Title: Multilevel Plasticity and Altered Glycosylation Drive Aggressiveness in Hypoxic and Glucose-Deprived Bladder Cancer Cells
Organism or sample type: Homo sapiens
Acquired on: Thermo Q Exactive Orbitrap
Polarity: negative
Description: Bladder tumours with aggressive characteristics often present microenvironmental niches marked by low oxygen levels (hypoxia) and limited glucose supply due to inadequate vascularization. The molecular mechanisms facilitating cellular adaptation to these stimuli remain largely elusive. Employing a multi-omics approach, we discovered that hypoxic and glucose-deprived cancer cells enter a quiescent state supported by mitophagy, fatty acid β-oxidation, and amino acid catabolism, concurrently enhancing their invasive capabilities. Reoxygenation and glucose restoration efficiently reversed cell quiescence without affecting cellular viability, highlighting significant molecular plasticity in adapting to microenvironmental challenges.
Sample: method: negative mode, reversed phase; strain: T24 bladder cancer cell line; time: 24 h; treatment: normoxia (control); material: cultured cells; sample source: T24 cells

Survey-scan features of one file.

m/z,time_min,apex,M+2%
177.8691,12.84,1.4e6,-
112.9364,12.84,1.1e6,-
146.0101,12.97,8.8e6,-
144.9912,12.97,5.9e6,-
79.9562,13.01,7.3e6,-
141.9231,13.04,4.3e6,-
144.9912,13.06,6.2e6,-
111.9286,13.10,1.7e6,-
192.8940,13.10,1.6e6,-
146.9653,13.12,7.7e6,-
146.9653,13.21,9.1e6,-
116.9277,13.23,5.9e6,-
141.9231,13.23,4.2e6,-
143.9009,13.23,4.2e6,-
125.9281,13.23,3.1e6,-
118.0039,13.23,1.5e6,-
123.0304,13.26,9.6e5,-
146.9653,13.37,9.5e6,-
146.0102,13.37,9.3e6,-
144.9912,13.37,7.2e6,-
141.9231,13.37,4.3e6,-
143.9009,13.37,3.7e6,-
125.9280,13.37,3.1e6,-
130.9915,13.37,1.7e6,-
118.0039,13.45,1.6e6,-
141.9231,13.48,4.2e6,-
135.9444,13.61,3.8e6,-
885.5532,13.61,8.9e5,27
146.9653,13.63,9.4e6,-
134.8939,13.63,5.1e6,-
146.0102,13.74,8.5e6,-
141.9231,13.74,4.1e6,-
135.9444,13.74,3.9e6,-
118.0039,13.77,1.6e6,-
146.9077,13.79,7.8e5,-
146.9653,13.88,1.0e7,-
146.0102,13.88,8.7e6,-
144.9912,13.88,5.9e6,-
134.8939,13.88,4.9e6,-
141.9231,13.88,4.2e6,-
135.9444,13.88,4.0e6,-
143.9009,13.88,2.5e6,-
141.9231,13.97,4.0e6,-
146.9077,13.97,8.4e5,-
146.9653,14.03,9.7e6,-
134.8939,14.12,5.0e6,-
146.0102,14.14,8.7e6,-
135.9444,14.14,4.0e6,-
857.5221,14.14,7.6e5,-
146.9077,14.28,8.7e5,-
144.9912,14.37,4.5e6,-
141.9231,14.37,3.9e6,-
146.9653,14.41,9.3e6,-
134.8939,14.41,4.9e6,-
158.9750,14.43,1.8e6,-
883.5380,14.43,1.0e6,-
146.9077,14.48,8.8e5,-
146.0102,14.50,8.3e6,-
134.8939,14.59,5.0e6,-
337.3123,14.59,7.7e5,-
134.8939,14.66,5.2e6,-
146.0101,14.70,8.1e6,-
135.9444,14.70,2.6e6,-
125.9281,14.72,2.8e6,-
146.9077,14.77,1.0e6,-
158.9749,14.81,1.6e6,-
146.0102,14.86,8.1e6,-
116.9277,14.86,7.3e6,-
144.9912,14.86,4.1e6,-
135.9444,14.86,3.4e6,-
141.9231,14.88,3.7e6,-
146.9653,14.90,8.9e6,-
134.8939,14.90,4.7e6,-
146.0102,14.99,7.6e6,-
141.9231,15.02,3.5e6,-
465.3058,15.13,1.2e6,4
701.5155,15.13,7.3e5,-
144.9912,15.15,3.8e6,-
118.0039,15.15,1.4e6,-
134.8939,15.19,4.6e6,-
146.0102,15.26,7.3e6,-
144.9912,15.26,3.5e6,-
158.9750,15.26,2.1e6,-
158.9749,15.35,2.3e6,-
139.0063,15.35,1.3e6,-
146.9653,15.40,1.3e7,-
134.8939,15.40,7.7e6,-
130.9915,15.40,1.7e6,-
115.9199,15.42,4.1e6,-
141.9231,15.42,3.6e6,-
118.0039,15.42,1.3e6,-
154.0365,15.42,8.9e5,-
135.9444,15.44,2.1e6,-
146.0102,15.46,7.2e6,-
112.9847,15.51,6.7e7,3
248.9611,15.51,2.6e7,-
146.9077,15.51,1.4e7,-
148.9060,15.51,6.4e6,-
129.9750,15.51,5.2e6,-
114.9354,15.51,4.5e6,-
116.9335,15.51,2.3e6,-
102.9558,15.51,1.1e6,-
174.9558,15.53,1.2e8,1
242.9441,15.53,3.0e7,2
158.9781,15.53,2.8e7,15
288.9374,15.53,1.1e7,13
440.8902,15.53,9.9e6,-
372.9027,15.53,9.5e6,-
146.9605,15.53,7.9e6,-
123.9012,15.53,6.6e6,-
508.8777,15.53,6.0e6,-
155.8736,15.53,4.0e6,-
356.9251,15.53,3.9e6,-
424.9129,15.53,3.4e6,-
570.8484,15.53,3.0e6,-
159.9788,15.53,3.0e6,-
178.8801,15.53,2.9e6,-
125.8992,15.53,2.6e6,-
178.9488,15.53,2.5e6,-
109.0510,15.53,2.4e6,-
272.9599,15.53,2.3e6,-
157.8716,15.53,2.2e6,-
130.9829,15.53,2.1e6,16
492.9005,15.53,2.0e6,-
638.8361,15.53,1.8e6,-
554.8712,15.53,1.7e6,-
486.8836,15.53,1.5e6,-
523.8535,15.53,1.4e6,-
182.0681,15.53,9.7e5,-
706.8240,15.53,9.5e5,-
622.8589,15.53,9.5e5,-
136.0621,15.53,9.3e5,-
342.7654,15.53,9.0e5,-
127.8965,15.53,9.0e5,-
592.8388,15.53,8.5e5,-
244.9644,15.53,8.4e5,-
316.8885,15.53,7.4e5,-
304.9151,15.55,1.9e7,-
189.9314,15.55,1.6e7,4
145.9411,15.55,1.1e7,4
319.8904,15.55,1.1e7,-
257.9197,15.55,4.8e6,4
387.8783,15.55,3.5e6,-
303.9129,15.55,3.0e6,-
502.8609,15.55,2.9e6,-
96.9591,15.55,2.6e6,-
276.9146,15.55,2.5e6,12
456.8629,15.55,2.4e6,-
335.8629,15.55,2.4e6,-
334.8661,15.55,2.3e6,-
434.8733,15.55,2.1e6,-
455.8659,15.55,2.0e6,-
101.9509,15.55,1.8e6,-
586.8215,15.55,1.6e6,-
517.8365,15.55,1.5e6,-
518.8333,15.55,1.5e6,-
306.8702,15.55,1.5e6,-
450.8458,15.55,1.4e6,-
524.8504,15.55,1.4e6,-
449.8489,15.55,1.3e6,-
275.9178,15.55,1.2e6,-
585.8244,15.55,1.1e6,-
102.9224,15.55,1.0e6,-
533.8092,15.55,9.6e5,-
490.8387,15.55,7.7e5,-
188.9717,15.55,7.4e5,-
320.8873,15.57,1.0e7,-
307.8679,15.57,4.7e6,-
388.8751,15.57,3.6e6,10
98.9058,15.57,2.1e6,-
144.9427,15.57,1.2e6,-
171.1388,15.57,1.1e6,-
154.9323,15.57,1.0e6,-
100.9041,15.57,9.1e5,-
198.9227,15.57,8.5e5,-
471.8383,15.57,8.1e5,-
360.8801,15.57,7.9e5,-
190.9283,15.59,2.6e7,2
146.9380,15.59,1.8e7,1
258.9167,15.59,4.0e6,-
102.9478,15.59,3.4e6,-
326.9043,15.59,3.0e6,-
143.1071,15.59,1.9e6,-
188.9330,15.59,1.7e6,-
126.9785,15.59,1.7e6,-
233.9618,15.59,1.1e6,-
150.9624,15.59,9.1e5,-
472.8351,15.59,8.5e5,-
308.8648,15.61,4.5e6,-
152.9780,15.63,3.4e7,33
230.9564,15.63,3.1e6,-
108.9878,15.63,1.6e6,-
148.9667,15.63,1.3e6,-
124.9828,15.63,1.2e6,-
178.9775,15.67,1.8e8,15
206.9728,15.67,1.9e7,1
132.8671,15.67,8.0e6,-
134.8646,15.67,7.6e6,-
134.9873,15.67,4.7e6,-
210.9622,15.67,4.0e6,-
106.9921,15.67,3.3e6,-
136.8624,15.67,2.4e6,-
306.9457,15.67,1.7e6,-
182.9668,15.67,1.2e6,-
298.8360,15.67,7.6e5,28
150.9823,15.69,6.5e7,1
228.9606,15.69,1.3e7,2
256.9559,15.69,2.7e6,-
252.9465,15.69,2.0e6,-
122.9872,15.69,1.7e6,-
182.9544,15.69,1.5e6,-
318.8964,15.69,1.4e6,-
238.9575,15.69,1.3e6,-
210.9498,15.69,1.2e6,-
200.9653,15.69,1.1e6,-
126.8802,15.69,9.3e5,-
334.9405,15.69,7.3e5,-
380.8669,15.69,7.3e5,-
217.9889,15.71,9.0e6,4
189.9937,15.71,5.2e6,16
178.9711,15.71,1.1e6,-
162.8387,15.73,7.7e5,-
179.0406,15.73,7.6e5,-
250.9083,15.76,3.6e6,-
146.9653,15.76,1.4e6,-
168.9486,15.76,9.2e5,-
167.9727,15.80,1.3e6,-
195.9679,15.84,3.4e6,-
239.9160,15.91,9.3e5,-
267.9113,15.93,2.1e6,-
324.8595,15.97,1.1e6,-
278.8542,15.99,1.8e6,-
156.9388,16.06,8.8e5,-
96.9591,16.08,8.3e6,-
213.8878,16.08,1.9e6,-
241.8833,16.08,7.6e5,-
174.9559,16.21,6.5e6,-
174.9559,16.56,7.1e6,-
174.9559,17.27,8.3e6,-
